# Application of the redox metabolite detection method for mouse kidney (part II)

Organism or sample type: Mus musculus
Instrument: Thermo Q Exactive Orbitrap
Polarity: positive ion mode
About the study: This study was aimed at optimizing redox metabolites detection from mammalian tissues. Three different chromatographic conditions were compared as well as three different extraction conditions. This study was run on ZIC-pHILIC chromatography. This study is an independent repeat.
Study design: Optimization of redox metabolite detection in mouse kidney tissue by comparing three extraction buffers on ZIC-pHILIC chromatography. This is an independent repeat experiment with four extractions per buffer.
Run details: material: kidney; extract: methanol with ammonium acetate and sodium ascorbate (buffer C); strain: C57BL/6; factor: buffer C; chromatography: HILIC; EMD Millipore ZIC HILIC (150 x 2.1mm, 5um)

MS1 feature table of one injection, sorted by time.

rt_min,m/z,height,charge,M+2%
1.79,762.507,5.4e5,1,-
1.79,576.465,4.5e5,-,-
1.79,89.953,4.3e5,-,-
1.79,87.175,4.2e5,-,-
1.79,658.540,3.0e5,-,-
1.79,517.388,3.0e5,-,-
1.79,537.507,2.9e5,-,-
1.79,84.507,2.8e5,-,-
1.79,452.394,2.5e5,-,-
1.79,85.170,2.4e5,-,-
1.81,788.520,1.0e6,1,-
1.81,344.261,9.9e5,-,-
1.81,858.598,7.9e5,1,-
1.81,536.164,7.4e5,3,-
1.81,820.582,7.0e5,1,-
1.81,805.593,6.0e5,-,-
1.81,90.066,5.8e5,-,-
1.81,752.557,5.4e5,1,-
1.81,489.357,5.1e5,-,-
1.81,611.183,4.7e5,-,-
1.81,762.542,4.4e5,-,-
1.81,92.285,4.3e5,-,-
1.81,92.283,4.1e5,-,-
1.81,844.524,3.6e5,-,-
1.81,87.399,3.5e5,-,-
1.81,91.067,3.4e5,-,-
1.81,408.368,3.2e5,-,-
1.81,504.320,3.1e5,-,-
1.81,92.843,2.9e5,-,-
1.81,882.598,2.8e5,-,-
1.81,557.288,2.8e5,-,-
1.81,468.389,2.7e5,-,-
1.81,89.394,2.6e5,-,-
1.81,92.619,2.5e5,-,-
1.81,89.393,2.5e5,-,-
1.81,92.956,2.4e5,-,-
1.81,90.842,2.4e5,-,-
1.81,862.625,2.4e5,-,-
1.81,85.173,1.9e5,-,-
1.81,82.278,1.7e5,-,-
